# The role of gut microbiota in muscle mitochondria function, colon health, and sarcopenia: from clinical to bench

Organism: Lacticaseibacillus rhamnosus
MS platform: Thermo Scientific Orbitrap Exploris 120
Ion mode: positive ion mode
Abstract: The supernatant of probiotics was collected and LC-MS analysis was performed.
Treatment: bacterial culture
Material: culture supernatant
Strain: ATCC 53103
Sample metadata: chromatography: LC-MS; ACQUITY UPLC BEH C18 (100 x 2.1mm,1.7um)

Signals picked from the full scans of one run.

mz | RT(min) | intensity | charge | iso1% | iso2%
681.3 | 3.84 | 7.0e5 | - | - | -
752.4 | 3.84 | 6.9e5 | 1 | 77 | -
251.1 | 3.84 | 5.8e5 | - | - | -
572.3 | 3.84 | 5.2e5 | - | - | -
450.3 | 3.85 | 6.1e6 | 1 | 21 | 9
252.1 | 3.85 | 5.6e6 | 1 | 12 | -
821.4 | 3.85 | 4.4e6 | 1 | 49 | 12
342.1 | 3.85 | 3.8e6 | - | - | -
303.2 | 3.85 | 3.3e6 | - | - | -
529.3 | 3.85 | 3.2e6 | 1 | 25 | -
304.2 | 3.85 | 2.7e6 | - | - | -
551.2 | 3.85 | 2.6e6 | 1 | 22 | -
630.3 | 3.85 | 2.2e6 | 1 | 50 | -
203.1 | 3.85 | 2.2e6 | 1 | 21 | -
274.2 | 3.85 | 2.2e6 | - | - | -
414.2 | 3.85 | 2.2e6 | - | - | -
409.2 | 3.85 | 2.1e6 | - | - | -
323.1 | 3.85 | 1.9e6 | 1 | 28 | -
154.1 | 3.85 | 1.9e6 | - | - | -
817.4 | 3.85 | 1.7e6 | - | - | -
827.9 | 3.85 | 1.5e6 | 1 | 52 | -
110.1 | 3.85 | 1.5e6 | - | - | -
890.9 | 3.85 | 1.3e6 | - | - | -
535.8 | 3.85 | 1.1e6 | - | - | -
400.3 | 3.85 | 1.1e6 | - | - | -
366.1 | 3.85 | 1.0e6 | 1 | 24 | -
562.3 | 3.85 | 1.0e6 | - | - | -
331.2 | 3.85 | 1.0e6 | 1 | 31 | -
687.3 | 3.85 | 9.2e5 | 1 | 40 | -
563.3 | 3.85 | 8.7e5 | - | - | -
659.3 | 3.85 | 8.7e5 | 1 | 27 | -
446.2 | 3.85 | 8.6e5 | - | - | -
994.4 | 3.85 | 8.0e5 | 1 | 48 | -
536.3 | 3.85 | 7.7e5 | - | - | -
272.1 | 3.85 | 7.1e5 | - | - | -
567.2 | 3.85 | 7.0e5 | - | - | -
226.1 | 3.85 | 6.4e5 | - | - | -
863.5 | 3.85 | 6.2e5 | - | - | -
647.3 | 3.85 | 5.9e5 | - | - | -
864.0 | 3.85 | 5.3e5 | - | - | -
825.4 | 3.86 | 1.8e6 | - | - | -
391.2 | 3.86 | 1.8e6 | 1 | 21 | -
816.9 | 3.86 | 1.7e6 | 1 | 55 | -
374.2 | 3.86 | 1.6e6 | - | - | -
561.3 | 3.86 | 1.5e6 | - | - | -
825.9 | 3.86 | 1.5e6 | - | - | -
828.4 | 3.86 | 1.2e6 | 1 | 41 | -
277.1 | 3.86 | 1.2e6 | - | - | -
890.4 | 3.86 | 1.2e6 | - | - | -
431.2 | 3.86 | 8.0e5 | - | - | -
689.8 | 3.86 | 6.9e5 | - | - | -
689.3 | 3.86 | 6.8e5 | - | - | -
678.3 | 3.86 | 6.2e5 | - | - | -
418.2 | 3.86 | 6.1e5 | - | - | -
839.4 | 3.86 | 5.7e5 | - | - | -
713.3 | 3.86 | 5.0e5 | - | - | -
471.3 | 3.88 | 2.1e6 | - | - | -
426.2 | 3.88 | 1.4e6 | - | - | -
240.1 | 3.88 | 8.6e5 | - | - | -
388.3 | 3.88 | 7.3e5 | - | - | -
482.3 | 3.88 | 5.3e5 | - | - | -
852.4 | 3.88 | 5.1e5 | 1 | 40 | -
686.9 | 3.88 | 5.0e5 | - | - | -
246.2 | 3.89 | 4.4e6 | - | - | -
295.1 | 3.89 | 3.2e6 | - | - | -
257.1 | 3.89 | 2.8e6 | - | - | -
554.3 | 3.89 | 1.5e6 | - | - | -
586.3 | 3.89 | 1.5e6 | - | - | -
585.3 | 3.89 | 1.4e6 | - | - | -
285.1 | 3.89 | 1.1e6 | - | - | -
341.1 | 3.89 | 1.1e6 | - | - | -
396.2 | 3.89 | 9.9e5 | - | - | -
501.2 | 3.89 | 8.9e5 | 1 | 27 | -
225.1 | 3.89 | 7.9e5 | - | - | -
596.3 | 3.89 | 6.4e5 | 1 | 45 | -
608.3 | 3.89 | 6.1e5 | - | - | -
781.4 | 3.89 | 4.9e5 | - | - | -
88.0 | 3.90 | 6.1e6 | - | - | -
553.8 | 3.90 | 3.0e6 | 1 | 21 | -
116.0 | 3.90 | 2.9e6 | - | - | -
268.1 | 3.90 | 2.5e6 | - | - | -
250.1 | 3.90 | 2.4e6 | - | - | -
74.0 | 3.90 | 1.6e6 | - | - | -
357.2 | 3.90 | 1.2e6 | - | - | -
715.4 | 3.90 | 1.2e6 | - | - | -
395.2 | 3.90 | 1.0e6 | - | - | -
628.3 | 3.90 | 9.8e5 | - | - | -
715.9 | 3.90 | 9.3e5 | - | - | -
835.4 | 3.90 | 8.2e5 | 1 | 58 | -
507.3 | 3.90 | 7.9e5 | 1 | 26 | -
445.2 | 3.90 | 6.0e5 | - | - | -
550.2 | 3.90 | 5.9e5 | - | - | -
249.1 | 3.90 | 5.4e5 | - | - | -
365.1 | 3.90 | 5.2e5 | - | - | -
306.1 | 3.90 | 5.1e5 | - | - | -
434.2 | 3.90 | 4.8e5 | - | - | -
390.2 | 3.91 | 3.7e6 | - | - | -
393.1 | 3.91 | 2.2e6 | - | - | -
800.4 | 3.91 | 2.2e6 | 1 | 57 | 15
720.4 | 3.91 | 1.3e6 | 1 | 40 | -
412.1 | 3.91 | 1.2e6 | - | - | -
520.2 | 3.91 | 8.1e5 | - | - | -
415.1 | 3.91 | 7.1e5 | - | - | -
462.2 | 3.91 | 7.1e5 | 1 | 30 | -
706.9 | 3.91 | 7.0e5 | 1 | 42 | -
616.3 | 3.91 | 5.6e5 | - | - | -
317.1 | 3.92 | 5.4e6 | - | - | -
343.2 | 3.92 | 3.8e6 | - | - | -
220.1 | 3.92 | 3.4e6 | - | - | -
333.2 | 3.92 | 2.8e6 | 1 | 15 | -
797.4 | 3.92 | 2.3e6 | 1 | 44 | 15
383.2 | 3.92 | 2.3e6 | - | - | -
819.4 | 3.92 | 1.4e6 | 1 | 41 | -
919.5 | 3.92 | 1.0e6 | 1 | 52 | -
247.1 | 3.92 | 1.0e6 | - | - | -
853.9 | 3.92 | 7.9e5 | 1 | 43 | -
717.9 | 3.92 | 6.8e5 | 1 | 38 | -
854.4 | 3.92 | 6.6e5 | - | - | -
677.3 | 3.92 | 5.7e5 | - | - | -
845.9 | 3.92 | 5.5e5 | - | - | -
845.4 | 3.92 | 5.2e5 | 1 | 52 | -
856.4 | 3.92 | 5.0e5 | - | - | -
718.4 | 3.92 | 4.9e5 | - | - | -
629.3 | 3.93 | 3.8e6 | - | - | -
651.3 | 3.93 | 2.6e6 | - | - | -
375.2 | 3.93 | 2.4e6 | - | - | -
631.8 | 3.93 | 2.4e6 | 1 | 22 | -
642.8 | 3.93 | 1.7e6 | 1 | 21 | -
384.1 | 3.93 | 1.7e6 | - | - | -
632.3 | 3.93 | 1.4e6 | - | - | -
643.3 | 3.93 | 1.3e6 | - | - | -
400.7 | 3.93 | 9.5e5 | - | - | -
574.3 | 3.93 | 4.8e5 | - | - | -
259.1 | 3.94 | 7.0e6 | - | - | -
218.1 | 3.94 | 6.8e6 | - | - | -
408.2 | 3.94 | 4.9e6 | - | - | -
348.1 | 3.94 | 3.9e6 | 1 | 11 | -
602.3 | 3.94 | 1.6e6 | 1 | 22 | -
378.1 | 3.94 | 9.4e5 | - | - | -
731.8 | 3.94 | 8.5e5 | 1 | 36 | -
732.4 | 3.94 | 7.6e5 | - | - | -
431.2 | 3.94 | 7.5e5 | - | - | -
744.3 | 3.94 | 6.7e5 | 1 | 37 | -
624.3 | 3.94 | 6.6e5 | - | - | -
743.3 | 3.94 | 6.5e5 | - | - | -
891.9 | 3.94 | 5.9e5 | 1 | 51 | -
892.4 | 3.94 | 5.6e5 | - | - | -
881.4 | 3.94 | 5.5e5 | 1 | 44 | -
573.3 | 3.94 | 5.2e5 | - | - | -
880.9 | 3.94 | 4.8e5 | 1 | 89 | -
303.1 | 3.95 | 7.8e6 | - | - | -
276.2 | 3.95 | 5.7e6 | - | - | -
542.3 | 3.95 | 2.1e6 | 1 | 24 | -
180.1 | 3.95 | 1.7e6 | - | - | -
661.3 | 3.95 | 1.5e6 | - | - | -
708.3 | 3.95 | 1.4e6 | - | - | -
635.3 | 3.95 | 1.2e6 | 1 | 37 | -
740.4 | 3.95 | 1.2e6 | 1 | 54 | -
590.3 | 3.95 | 9.8e5 | - | - | -
564.2 | 3.95 | 9.5e5 | - | - | -
671.8 | 3.95 | 9.2e5 | - | - | -
740.9 | 3.95 | 7.9e5 | - | - | -
833.4 | 3.95 | 7.7e5 | 1 | 45 | -
417.2 | 3.95 | 7.6e5 | - | - | -
535.2 | 3.95 | 7.6e5 | - | - | -
775.9 | 3.95 | 7.5e5 | 1 | 41 | -
567.3 | 3.95 | 7.4e5 | - | - | -
663.3 | 3.95 | 7.1e5 | - | - | -
767.9 | 3.95 | 6.7e5 | - | - | -
776.4 | 3.95 | 6.3e5 | - | - | -
833.9 | 3.95 | 5.6e5 | - | - | -
742.8 | 3.95 | 5.4e5 | 1 | 42 | -
567.8 | 3.95 | 5.2e5 | - | - | -
186.1 | 3.96 | 7.6e6 | 1 | 9 | -
660.8 | 3.96 | 2.0e6 | 1 | 31 | -
652.3 | 3.96 | 1.4e6 | - | - | -
686.3 | 3.96 | 1.3e6 | - | - | -
660.3 | 3.96 | 1.2e6 | - | - | -
652.8 | 3.96 | 1.1e6 | - | - | -
767.4 | 3.96 | 1.1e6 | - | - | -
671.3 | 3.96 | 1.1e6 | 1 | 50 | -
232.1 | 3.96 | 8.6e5 | - | - | -
568.8 | 3.96 | 8.1e5 | - | - | -
169.1 | 3.96 | 7.0e5 | - | - | -
727.3 | 3.96 | 5.4e5 | 1 | 51 | -
604.8 | 3.96 | 5.3e5 | - | - | -
589.3 | 3.96 | 5.1e5 | - | - | -
440.2 | 3.98 | 3.3e6 | 1 | 21 | -
360.7 | 3.98 | 1.6e6 | - | - | -
709.4 | 3.98 | 1.2e6 | - | - | -
639.3 | 3.98 | 1.2e6 | 1 | 47 | -
219.1 | 3.98 | 1.1e6 | - | - | -
347.2 | 3.98 | 1.0e6 | - | - | -
315.2 | 3.98 | 9.6e5 | - | - | -
487.3 | 3.98 | 8.1e5 | - | - | -
786.4 | 3.98 | 7.7e5 | 1 | 62 | -
582.3 | 3.99 | 7.3e6 | 1 | 28 | -
723.4 | 3.99 | 2.5e6 | - | - | -
729.3 | 3.99 | 2.0e6 | - | - | -
360.2 | 3.99 | 1.0e6 | - | - | -
